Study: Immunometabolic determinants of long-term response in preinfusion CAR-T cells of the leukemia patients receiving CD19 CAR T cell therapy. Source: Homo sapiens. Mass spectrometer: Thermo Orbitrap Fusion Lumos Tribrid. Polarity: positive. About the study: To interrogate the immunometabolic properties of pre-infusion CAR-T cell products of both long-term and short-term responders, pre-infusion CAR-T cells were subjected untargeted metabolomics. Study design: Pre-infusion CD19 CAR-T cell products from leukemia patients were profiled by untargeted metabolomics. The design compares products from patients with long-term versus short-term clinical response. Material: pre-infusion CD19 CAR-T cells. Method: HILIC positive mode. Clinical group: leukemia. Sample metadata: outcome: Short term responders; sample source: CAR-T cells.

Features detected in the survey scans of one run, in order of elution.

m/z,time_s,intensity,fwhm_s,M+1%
340.0810,564,3.1e5,3,-
184.0831,564,1.2e5,20,-
543.1530,564,9.6e4,6,-
294.0058,564,9.1e4,35,-
291.1301,565,2.4e5,4,-
362.0630,565,8.6e4,3,-
87.0917,565,4.9e5,6,-
184.0652,565,1.1e5,21,-
154.0444,566,2.1e5,195,-
298.0528,566,9.6e4,8,-
185.0768,567,7.9e5,21,-
206.0553,567,7.3e5,22,-
399.1446,567,2.9e5,11,-
326.0143,567,1.8e5,19,-
111.0552,567,3.1e5,5,-
283.9673,567,1.1e5,21,-
137.0708,567,1.0e5,7,-
102.0913,568,2.2e5,26,-
304.0325,568,1.5e5,15,-
241.0312,568,8.7e4,6,-
124.0523,568,7.8e5,10,-
123.0553,569,6.9e5,14,-
120.1019,569,2.8e5,22,-
295.9030,569,1.2e5,35,-
87.0917,570,5.2e5,9,-
346.9101,571,9.8e4,21,-
606.0844,571,8.7e4,3,-
444.0317,572,1.6e5,6,-
238.9525,572,1.1e5,38,-
240.9251,572,9.5e4,20,-
111.0552,573,3.0e5,8,-
640.0452,573,1.5e5,4,-
372.8397,573,9.2e4,19,-
253.0207,573,8.1e4,22,-
142.9481,574,6.4e5,23,-
262.9070,574,4.2e5,20,-
96.0443,574,3.8e5,13,-
137.0708,574,1.2e5,10,-
427.0953,575,1.7e5,5,-
164.9300,575,9.4e4,20,-
405.0096,578,1.8e5,4,-
177.9577,578,1.3e5,25,-
256.8900,578,9.5e4,17,-
83.0603,579,4.5e5,6,-
195.9683,579,1.3e5,23,-
183.0941,579,9.0e4,31,-
354.8670,579,1.9e5,18,-
430.8618,579,1.8e5,20,-
275.9346,580,3.8e5,22,-
218.9843,580,3.6e5,33,-
236.9571,580,2.9e5,38,-
332.8850,580,2.4e5,20,-
237.9789,580,1.8e5,31,-
452.8437,580,1.2e5,20,-
394.0872,580,1.2e5,5,-
382.8657,580,1.1e5,18,-
87.0916,580,5.1e5,12,-
293.9075,580,2.9e5,37,-
613.1587,580,1.8e5,4,26
124.0523,581,8.4e5,5,-
123.0553,581,7.4e5,10,-
202.0002,581,1.6e5,115,-
458.8483,582,1.4e5,5,-
414.8845,582,4.6e5,29,14
436.8663,582,2.2e5,35,-
357.9341,584,5.2e5,27,-
534.8306,584,8.6e4,21,-
556.8126,584,8.3e4,15,-
178.2847,585,8.5e4,18,-
461.9066,585,8.2e4,16,-
124.0523,585,7.8e5,5,-
205.0040,585,1.9e5,27,-
319.9695,585,1.4e5,19,-
282.9885,585,1.2e5,20,-
144.0325,586,5.2e5,18,-
316.9075,586,2.3e5,27,-
275.0250,586,8.1e4,19,-
143.0357,586,4.3e5,21,-
240.0120,586,2.5e5,24,-
338.8895,586,1.4e5,36,-
356.9000,586,9.9e4,30,-
382.9240,586,8.3e4,12,-
299.9865,587,3.4e5,18,-
286.0442,587,1.6e5,13,-
334.9182,587,1.4e5,25,-
266.0361,587,7.3e5,15,30
307.0628,587,6.0e5,14,-
420.9302,587,2.5e5,17,-
322.0026,587,2.3e5,16,-
309.0605,587,1.6e5,12,-
360.8714,587,1.4e5,42,-
324.0152,587,1.3e5,19,-
346.0198,587,1.2e5,13,-
221.0173,587,9.8e4,20,-
304.9932,587,9.0e4,14,-
379.9160,588,2.6e5,39,-
160.0455,588,2.4e5,20,-
220.9673,588,1.5e5,27,-
307.0128,588,1.4e5,15,-
123.0553,588,7.4e5,7,-
183.0616,588,6.1e5,20,-
284.0467,588,5.0e5,15,30
111.0552,588,3.2e5,21,-
382.9742,588,2.6e5,15,29
123.0403,588,2.5e5,18,-
323.0037,588,9.8e4,10,-
347.0159,588,9.2e4,13,-
83.0603,589,4.6e5,29,-
345.0184,589,3.4e5,17,-
277.9677,589,3.1e5,25,-
138.0274,589,2.6e5,19,13
303.9919,589,2.6e5,15,-
267.0478,589,2.2e5,15,-
247.0042,589,2.2e5,21,-
341.9476,589,1.4e5,15,-
337.9421,589,8.5e4,11,-
422.9281,589,8.5e4,14,-
397.9139,589,8.3e4,17,-
282.0136,589,3.6e5,18,-
243.9833,589,3.1e5,28,-
125.0251,589,2.8e5,20,-
300.9841,589,2.3e5,26,-
308.0643,589,1.9e5,13,-
301.9829,589,1.8e5,19,-
477.8802,589,1.6e5,20,-
178.2846,589,1.0e5,10,-
305.9895,589,9.2e4,13,-
263.0279,589,8.6e4,18,-
358.9353,589,8.5e4,24,-
74.0964,590,9.1e5,3,-
202.0562,590,3.7e5,17,-
359.9584,590,1.4e5,17,39
279.0500,590,1.1e5,20,-
184.0625,590,8.4e4,13,-
179.9908,591,1.9e5,18,-
344.9684,591,1.2e5,13,-
184.0568,591,8.7e4,23,-
185.0590,592,1.0e5,18,-
74.0964,593,9.2e5,11,-
261.9546,594,1.6e5,25,-
281.9391,594,3.5e5,32,-
123.0553,595,7.4e5,4,-
96.0443,595,4.0e5,29,-
123.0553,601,8.0e5,4,-
154.9774,602,2.6e5,137,-
123.0553,603,9.1e5,5,-
129.1022,604,3.9e5,217,-
322.9157,605,1.0e5,38,-
74.0964,608,8.3e5,4,-
74.0964,611,8.2e5,4,-
141.9833,612,1.8e5,153,-
196.0040,616,1.6e5,139,-
371.1013,616,1.5e5,187,-
96.0443,616,4.0e5,10,-
127.0866,618,3.7e5,78,-
74.0964,619,7.7e5,4,-
137.0709,620,1.3e5,46,-
83.0603,621,4.1e5,31,-
331.0024,623,1.2e5,99,-
87.0917,624,6.2e5,16,-
87.0917,626,6.1e5,2,-
87.0916,629,6.3e5,4,-
74.0964,629,6.6e5,5,-
87.0916,631,6.1e5,5,-
98.0712,634,1.7e5,4,-
127.0866,637,3.5e5,6,-
206.9919,639,8.3e4,76,-
90.0913,639,4.2e5,98,-
327.0083,641,3.5e5,161,-
165.9653,641,1.2e5,74,-
96.0443,642,4.0e5,12,-
74.0964,643,7.5e5,6,-
262.9070,643,2.3e5,72,-
163.9684,644,2.0e5,78,-
87.0917,645,7.0e5,14,-
137.0709,645,1.4e5,20,-
175.0012,645,1.4e5,144,-
96.0443,646,4.8e5,6,-
167.9641,648,8.9e4,43,-
111.0552,650,3.4e5,54,-
98.0712,650,1.9e5,3,-
85.0760,650,1.1e5,96,-
124.0869,650,9.5e4,4,-
96.0443,651,4.9e5,4,-
83.0603,651,4.5e5,11,-
370.8393,651,1.1e5,97,-
83.0603,652,4.4e5,5,-
74.0964,653,7.3e5,8,6
139.9879,653,4.5e5,157,-
202.9941,653,1.7e5,153,-
104.9923,654,1.8e5,74,-
90.0913,654,5.2e5,15,-
149.0710,654,1.2e5,67,-
163.1329,654,1.1e5,122,-
329.0053,656,3.3e5,148,-
199.1693,657,1.1e5,117,-
113.0709,657,4.3e5,97,-
185.0922,657,1.9e5,129,-
248.1062,658,8.4e4,109,-
96.0443,658,5.5e5,9,-
83.0603,658,4.7e5,7,-
175.9853,660,2.5e5,148,-
159.9700,660,2.3e5,158,-
157.9746,661,5.6e5,158,-
200.0047,661,1.9e5,152,-
198.9513,661,9.2e4,39,-
74.0964,661,7.4e5,5,-
87.0917,662,8.1e5,14,-
129.1022,662,5.1e5,31,-
175.1077,662,1.0e5,103,-
199.1078,662,9.3e4,63,-
157.0972,663,2.3e5,146,-
177.9808,663,1.0e5,137,-
126.1365,663,3.5e5,130,-
178.0724,663,9.2e4,107,-
96.0443,664,5.7e5,4,-
152.0819,664,9.6e4,41,-
100.0757,664,3.5e5,175,-
90.0913,665,5.5e5,11,-
83.0603,665,5.3e5,3,-
94.0651,665,9.3e4,79,-
90.0913,667,5.9e5,2,-
74.0964,667,7.9e5,12,6
111.0552,668,4.0e5,20,-
109.0760,668,1.6e5,119,-
139.0178,668,8.8e4,7,-
140.0681,668,8.3e4,62,-
280.9543,669,8.9e4,58,-
170.0811,669,8.8e4,77,-
87.0917,669,8.2e5,10,-
135.0553,669,8.5e4,77,-
173.0921,670,1.3e5,64,-
171.0764,670,1.0e5,156,-
99.0916,671,9.3e4,91,-
204.9947,672,1.6e5,80,-
161.0920,672,1.2e5,72,-
174.1318,672,9.2e4,50,-
376.8488,673,8.7e4,54,-
90.0913,674,6.0e5,7,-
96.0443,674,5.3e5,2,-
167.0815,674,1.2e5,72,-
83.0603,674,5.0e5,10,-
88.0757,674,2.2e5,112,-
297.9167,674,8.4e4,43,-
104.0706,675,3.9e5,9,-
74.0600,675,1.4e5,70,-
89.0709,675,1.1e5,86,-
74.0964,675,7.8e5,5,-
124.0586,675,1.1e5,52,-
139.0178,675,1.0e5,10,-
119.0604,675,8.4e4,66,-
93.0214,676,2.7e5,104,-
143.9948,676,1.1e5,35,-
134.0713,676,1.0e5,41,-
90.0913,677,5.6e5,3,-
195.9683,677,2.2e5,47,-
234.9069,677,1.5e5,52,-
128.0706,677,9.2e4,106,-
237.9789,678,3.6e5,40,-
87.0553,678,2.5e5,291,-
126.0662,678,1.2e5,79,-
278.9541,678,9.6e4,34,-
83.0603,678,5.2e5,10,-
127.0866,678,5.0e5,32,-
101.1073,678,3.1e5,109,-
187.1078,678,2.8e5,159,-
97.9913,678,2.1e5,38,-
275.9345,679,4.6e5,53,-
111.0552,679,4.3e5,15,-
132.1212,679,2.1e5,82,-
354.8669,679,1.8e5,53,-
332.8851,679,1.5e5,57,-
116.9858,679,9.8e4,38,-
247.0076,679,9.7e4,48,-
95.0184,679,9.6e4,72,-
87.0917,679,8.8e5,13,-
114.0549,679,1.8e5,100,-
131.0815,679,1.6e5,106,-
182.0319,680,2.0e5,36,-
111.9844,680,8.8e4,41,-
155.0815,680,2.3e5,131,-
193.0640,680,9.6e4,72,-
242.9826,681,9.3e4,63,-
198.0042,681,9.1e4,40,-
315.9641,681,1.3e5,37,-
90.0913,682,6.2e5,10,-
262.9816,682,2.2e5,37,-
141.0052,682,2.1e5,38,-
114.1106,682,1.6e5,71,-
137.0589,682,1.4e5,95,-
215.1390,682,1.3e5,99,-
256.9645,682,9.0e4,29,-
132.1019,683,2.0e5,199,-
115.1229,683,1.1e5,73,-
198.9895,683,9.6e4,38,-
96.0443,683,6.3e5,12,-
218.9843,683,6.0e5,45,-
173.9848,683,3.0e5,51,-
72.0807,683,1.4e5,85,-
112.9784,683,1.1e5,35,-
185.0214,683,8.1e4,35,-
180.9785,684,6.0e5,37,-
297.9913,684,3.7e5,27,12
218.9342,684,2.3e5,44,-
199.0391,684,1.1e5,37,-
74.0964,685,8.0e5,7,-
145.0972,685,5.5e5,120,9
145.1336,685,5.5e5,85,-
129.1022,685,5.0e5,4,-
104.0706,685,3.9e5,51,-
214.9876,685,1.5e5,94,-
125.0363,685,1.5e5,88,-
189.1234,685,1.3e5,113,-
153.9790,685,1.5e5,37,-
156.9777,685,1.2e5,30,-
141.1022,685,1.0e5,76,-
113.9636,685,1.0e5,43,-
195.0056,685,1.0e5,34,-
234.9567,687,1.7e5,71,-
143.1179,687,1.6e5,75,-
335.9469,687,1.4e5,29,-
103.0866,687,1.3e5,69,-
87.0916,687,8.3e5,2,-
129.1022,687,4.8e5,3,-
201.1234,687,3.9e5,141,16
72.0443,687,2.0e5,112,-
338.9676,687,1.3e5,24,-
127.0866,688,5.2e5,22,-
177.9577,688,2.4e5,44,-
98.9752,688,2.1e5,35,-
139.0179,688,1.1e5,21,-
96.0443,688,5.5e5,3,10
111.0552,688,4.5e5,5,-
351.9193,688,1.1e5,29,-
125.0557,689,1.2e5,90,-
313.9637,689,2.3e5,30,-
158.9963,689,9.2e4,34,-
196.9509,690,2.2e5,49,-
199.9990,690,1.6e5,67,-
129.1022,690,5.2e5,27,-
291.9071,691,2.6e5,99,-
253.9513,691,1.6e5,57,-
158.9725,691,1.1e5,50,-
187.1442,691,9.8e4,81,-
74.0964,692,7.8e5,7,-
126.0550,692,4.0e5,108,-
154.0050,692,1.2e5,36,-
272.8624,692,1.0e5,72,-
159.1492,692,9.4e4,50,-
83.0603,693,5.3e5,16,-
87.0917,693,8.4e5,4,-
90.0913,693,5.9e5,16,-
100.0756,693,3.8e5,43,-
151.0965,693,2.5e5,79,-
100.0393,693,9.6e4,84,-
74.0964,694,7.9e5,3,-
113.0709,694,4.9e5,43,-
193.9301,694,2.0e5,71,-
153.0659,694,1.0e5,86,-
111.0552,695,4.1e5,26,-
137.0708,695,1.9e5,4,-
256.8898,695,1.7e5,50,-
116.0899,695,9.6e4,68,-
96.0443,696,5.7e5,8,-
482.4050,696,8.5e4,8,-
87.0916,697,7.0e5,10,8
438.3792,697,1.2e5,7,-
256.2999,697,1.4e5,7,-
246.2428,697,8.6e4,16,-
274.2742,698,4.5e5,11,-
290.2692,698,1.1e5,8,-
172.1332,698,1.0e5,24,-
120.0556,698,9.0e4,87,-
230.2480,698,8.8e4,7,-
127.0502,698,8.3e4,90,-
214.2530,698,1.2e5,12,-
200.2373,698,9.1e4,10,-
150.0914,699,1.8e5,36,-
149.0234,699,9.8e4,9,-
391.2842,699,1.4e5,8,-
313.8891,699,1.1e5,55,-
187.2250,700,7.9e5,17,6
74.0964,702,7.9e5,3,-
142.1590,702,1.4e5,12,-
96.0443,704,4.7e5,6,-
83.0603,705,4.8e5,7,-
172.9563,705,1.1e5,38,-
74.0964,706,7.6e5,10,-
262.9070,709,3.2e5,30,-
96.0443,710,4.3e5,4,-
681.4835,710,1.0e5,11,34
680.4799,712,2.1e5,12,-
537.5353,712,8.7e4,14,40
663.4536,713,9.0e5,12,47
142.9481,713,6.6e5,42,-
164.9300,715,2.7e5,35,-
74.0964,716,7.4e5,4,-
236.9983,718,1.4e5,45,-
241.0234,719,1.8e5,39,-
124.0869,719,1.2e5,3,-
